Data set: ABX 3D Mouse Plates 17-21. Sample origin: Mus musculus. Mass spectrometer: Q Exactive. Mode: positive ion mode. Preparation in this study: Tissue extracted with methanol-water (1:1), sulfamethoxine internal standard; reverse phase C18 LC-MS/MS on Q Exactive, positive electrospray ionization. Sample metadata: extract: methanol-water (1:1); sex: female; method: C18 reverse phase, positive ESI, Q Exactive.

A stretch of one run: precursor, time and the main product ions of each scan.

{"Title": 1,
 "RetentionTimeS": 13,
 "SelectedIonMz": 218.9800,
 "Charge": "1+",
 "peaks": [[84.960,7],[134.999,4],[144.983,1],[162.994,2],[172.978,2],[190.989,22],[191.991,1],[200.973,18],[201.975,4],[218.984,100]]}

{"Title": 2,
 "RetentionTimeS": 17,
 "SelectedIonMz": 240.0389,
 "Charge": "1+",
 "peaks": [[164.985,2],[166.002,19],[184.013,40],[185.014,2],[197.952,14],[210.029,2],[215.962,2],[222.028,5],[223.012,2],[240.039,100]]}

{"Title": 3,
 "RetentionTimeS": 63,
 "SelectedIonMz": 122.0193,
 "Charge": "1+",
 "peaks": [[60.987,3],[62.930,2],[78.997,6],[80.931,1],[84.960,6],[97.008,22],[99.003,5],[104.009,3],[107.073,1],[122.019,100]]}

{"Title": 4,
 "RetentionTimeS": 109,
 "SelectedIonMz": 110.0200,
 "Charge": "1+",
 "peaks": [[67.055,3],[69.934,19],[70.942,3],[72.937,12],[77.999,20],[81.070,4],[87.004,100],[88.004,10],[90.948,3],[96.010,5]]}

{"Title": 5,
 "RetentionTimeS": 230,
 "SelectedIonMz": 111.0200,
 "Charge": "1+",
 "peaks": [[55.935,14],[69.934,26],[70.942,38],[70.958,99],[87.004,32],[88.004,100],[88.952,9],[88.968,30],[89.002,17],[97.010,44]]}

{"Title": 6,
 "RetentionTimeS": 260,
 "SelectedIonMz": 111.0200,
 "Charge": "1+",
 "peaks": [[55.935,8],[69.934,18],[70.942,25],[70.958,74],[87.004,35],[88.004,100],[88.953,7],[88.969,24],[89.002,14],[97.010,35]]}

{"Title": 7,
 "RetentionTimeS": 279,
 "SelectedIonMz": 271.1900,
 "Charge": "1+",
 "peaks": [[69.036,3],[69.928,2],[157.869,3],[230.892,31],[248.902,15],[271.188,100]]}

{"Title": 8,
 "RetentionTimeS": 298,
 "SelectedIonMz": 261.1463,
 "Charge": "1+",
 "peaks": [[84.960,7],[125.835,5],[171.846,6],[237.909,41],[261.148,100]]}

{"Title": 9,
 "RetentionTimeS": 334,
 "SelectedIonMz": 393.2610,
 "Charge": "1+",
 "peaks": [[58.895,5],[125.066,5],[166.075,4],[205.086,7],[247.131,8],[249.146,7],[331.225,19],[347.184,9],[352.189,6],[393.263,100]]}

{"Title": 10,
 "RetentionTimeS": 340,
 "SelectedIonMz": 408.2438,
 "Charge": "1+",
 "peaks": [[96.018,8],[169.046,7],[247.129,3],[269.134,4],[316.226,4],[319.149,4],[349.196,7],[361.199,55],[362.202,22],[408.241,100]]}

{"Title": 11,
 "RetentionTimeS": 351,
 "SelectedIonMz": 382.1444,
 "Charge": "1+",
 "peaks": [[55.935,68],[90.948,26],[96.978,22],[109.103,25],[149.165,23],[207.099,28],[209.116,98],[293.138,100],[322.275,22],[363.079,23]]}

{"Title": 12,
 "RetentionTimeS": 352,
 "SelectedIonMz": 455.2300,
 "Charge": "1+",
 "peaks": [[271.099,2],[317.179,58],[318.183,2],[335.189,100],[336.193,9],[353.201,13],[391.217,3],[409.225,7]]}

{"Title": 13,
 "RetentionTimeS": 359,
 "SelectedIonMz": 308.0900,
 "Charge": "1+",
 "peaks": [[72.937,11],[81.070,4],[90.948,5],[201.037,7],[229.052,16],[245.047,10],[265.052,11],[267.068,100],[268.070,8],[285.078,53]]}

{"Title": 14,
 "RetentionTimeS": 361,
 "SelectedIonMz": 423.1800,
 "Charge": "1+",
 "peaks": [[55.935,6],[72.937,7],[245.048,12],[269.135,8],[283.115,6],[348.139,6],[349.146,100],[350.149,16],[367.156,40],[368.162,6]]}

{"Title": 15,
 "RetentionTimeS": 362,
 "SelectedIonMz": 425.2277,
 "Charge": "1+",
 "peaks": [[96.018,71],[97.026,35],[157.016,27],[169.047,54],[189.006,37],[229.074,32],[269.136,40],[295.151,32],[337.168,100],[351.148,36]]}

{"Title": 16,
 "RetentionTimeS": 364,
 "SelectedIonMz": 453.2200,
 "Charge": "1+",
 "peaks": [[229.075,5],[269.077,4],[269.106,13],[311.259,16],[313.274,14],[333.173,74],[351.185,100],[352.187,6],[369.194,27],[407.212,4]]}

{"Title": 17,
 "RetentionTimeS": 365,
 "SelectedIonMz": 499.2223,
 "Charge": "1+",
 "peaks": [[86.097,8],[115.994,8],[184.074,49],[185.077,13],[186.078,29],[333.174,100],[351.184,86],[352.186,8],[407.211,10],[490.980,9]]}

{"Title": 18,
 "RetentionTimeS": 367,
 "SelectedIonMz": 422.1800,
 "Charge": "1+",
 "peaks": [[55.935,9],[72.938,7],[90.948,4],[245.047,8],[259.063,7],[283.115,4],[348.138,24],[349.146,100],[350.150,7],[367.157,48]]}

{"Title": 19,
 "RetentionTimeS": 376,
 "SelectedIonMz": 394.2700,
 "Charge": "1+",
 "peaks": [[82.000,2],[93.070,3],[121.983,2],[205.084,3],[234.898,3],[247.289,2],[268.152,3],[394.265,100]]}

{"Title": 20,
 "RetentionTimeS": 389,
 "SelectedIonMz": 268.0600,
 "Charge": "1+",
 "peaks": [[67.055,3],[72.938,7],[81.070,7],[189.006,5],[203.022,6],[227.037,15],[243.032,12],[244.051,3],[245.047,100],[246.051,6]]}

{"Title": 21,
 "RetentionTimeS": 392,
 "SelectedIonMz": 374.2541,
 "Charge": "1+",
 "peaks": [[55.055,4],[67.055,5],[69.070,5],[81.070,5],[129.055,4],[333.175,100],[334.179,6],[351.185,96],[352.190,14],[369.196,12]]}

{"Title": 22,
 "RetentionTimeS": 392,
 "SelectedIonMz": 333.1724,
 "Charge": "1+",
 "peaks": [[161.133,6],[213.080,6],[233.157,5],[250.882,5],[251.095,35],[268.874,5],[269.080,8],[269.106,100],[287.116,20],[333.168,40]]}

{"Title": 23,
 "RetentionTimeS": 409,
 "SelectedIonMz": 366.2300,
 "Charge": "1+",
 "peaks": [[96.018,20],[128.008,13],[179.068,23],[191.105,25],[209.115,19],[235.131,100],[236.134,28],[277.141,57],[278.144,20],[366.229,11]]}

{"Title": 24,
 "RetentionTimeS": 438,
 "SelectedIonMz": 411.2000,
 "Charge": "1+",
 "peaks": [[157.016,61],[181.052,47],[189.006,44],[201.006,49],[215.021,67],[229.037,48],[243.016,59],[257.032,47],[336.170,77],[411.204,100]]}

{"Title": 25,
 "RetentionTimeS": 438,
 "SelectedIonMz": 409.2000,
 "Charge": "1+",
 "peaks": [[72.937,4],[237.057,4],[255.068,3],[283.114,3],[331.136,8],[333.151,26],[334.168,4],[335.167,100],[336.170,12],[409.202,4]]}

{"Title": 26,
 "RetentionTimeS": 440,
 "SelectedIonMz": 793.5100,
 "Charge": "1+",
 "peaks": [[184.074,3],[319.194,100],[320.198,10],[337.164,5],[337.205,86],[338.209,6],[360.224,2],[393.231,37],[439.237,5]]}

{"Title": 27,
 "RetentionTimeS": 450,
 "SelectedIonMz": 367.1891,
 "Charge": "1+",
 "peaks": [[116.972,40],[131.000,24],[145.016,21],[158.995,27],[173.011,57],[174.990,68],[177.006,36],[189.006,62],[303.146,100],[321.157,62]]}

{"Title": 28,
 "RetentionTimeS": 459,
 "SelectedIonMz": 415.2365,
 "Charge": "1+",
 "peaks": [[57.904,6],[89.060,7],[89.894,6],[166.981,7],[295.194,14],[313.204,100],[314.205,7],[331.216,29]]}

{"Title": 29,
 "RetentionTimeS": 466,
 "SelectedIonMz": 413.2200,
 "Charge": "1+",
 "peaks": [[131.000,40],[157.016,30],[166.985,40],[181.052,34],[189.006,34],[231.016,58],[245.032,100],[259.047,78],[273.063,31],[413.221,89]]}

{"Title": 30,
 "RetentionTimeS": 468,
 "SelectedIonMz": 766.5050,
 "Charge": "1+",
 "peaks": [[55.935,15],[90.948,13],[252.081,10],[334.160,14],[335.167,14],[336.175,100],[337.182,49],[339.289,50],[355.192,25],[410.211,25]]}

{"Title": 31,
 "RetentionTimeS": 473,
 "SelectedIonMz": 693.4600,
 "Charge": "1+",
 "peaks": [[174.991,7],[185.011,8],[189.006,42],[203.022,9],[225.042,24],[239.058,9],[335.153,7],[337.167,100],[338.172,7],[413.222,8]]}

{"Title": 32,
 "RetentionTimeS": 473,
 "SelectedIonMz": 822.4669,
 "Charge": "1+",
 "peaks": [[62.982,9],[88.997,33],[162.907,7],[184.074,60],[327.228,100],[408.842,7],[430.179,8],[567.130,7],[591.463,7],[786.769,8]]}

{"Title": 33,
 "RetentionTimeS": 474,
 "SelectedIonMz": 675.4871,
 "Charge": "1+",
 "peaks": [[89.123,5],[196.120,5],[319.195,100],[320.199,9],[321.210,49],[337.204,95],[339.221,69],[395.244,9],[465.555,6]]}

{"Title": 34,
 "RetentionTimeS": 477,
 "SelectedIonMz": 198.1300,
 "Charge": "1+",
 "peaks": [[74.938,11],[92.948,3],[115.964,100],[116.962,3],[133.975,30],[134.972,2],[156.991,4]]}

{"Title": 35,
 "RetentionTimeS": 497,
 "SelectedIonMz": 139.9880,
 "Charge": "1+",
 "peaks": [[57.935,19],[74.097,4],[98.961,9],[116.972,100],[139.988,4]]}

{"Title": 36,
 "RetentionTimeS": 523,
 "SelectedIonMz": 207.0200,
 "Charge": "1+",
 "peaks": [[113.964,2],[115.964,100],[116.973,4],[133.975,24],[156.991,4],[165.991,6],[184.002,10]]}

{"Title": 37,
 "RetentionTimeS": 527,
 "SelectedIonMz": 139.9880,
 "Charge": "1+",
 "peaks": [[57.935,19],[72.937,3],[74.097,2],[98.961,8],[116.972,100],[139.988,5]]}

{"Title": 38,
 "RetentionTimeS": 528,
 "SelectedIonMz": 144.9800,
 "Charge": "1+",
 "peaks": [[62.929,22],[103.956,11],[121.966,100],[144.982,4]]}

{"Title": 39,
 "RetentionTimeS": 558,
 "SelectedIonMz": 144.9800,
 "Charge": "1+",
 "peaks": [[62.929,19],[103.956,12],[121.966,100],[144.982,4]]}

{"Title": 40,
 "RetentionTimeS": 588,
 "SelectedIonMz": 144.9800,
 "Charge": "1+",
 "peaks": [[62.929,20],[103.956,11],[121.966,100],[144.982,5]]}

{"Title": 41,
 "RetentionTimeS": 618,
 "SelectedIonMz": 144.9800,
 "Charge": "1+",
 "peaks": [[62.929,19],[103.956,12],[121.966,100],[144.982,5]]}

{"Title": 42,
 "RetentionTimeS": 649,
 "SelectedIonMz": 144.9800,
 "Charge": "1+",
 "peaks": [[62.929,20],[103.956,12],[121.966,100],[144.982,4]]}

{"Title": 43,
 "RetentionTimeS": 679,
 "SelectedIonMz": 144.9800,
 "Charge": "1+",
 "peaks": [[62.929,19],[103.956,11],[121.966,100],[144.982,4]]}

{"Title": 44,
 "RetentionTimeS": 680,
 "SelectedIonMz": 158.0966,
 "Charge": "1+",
 "peaks": [[90.977,43],[97.948,6],[117.960,8],[158.097,100]]}
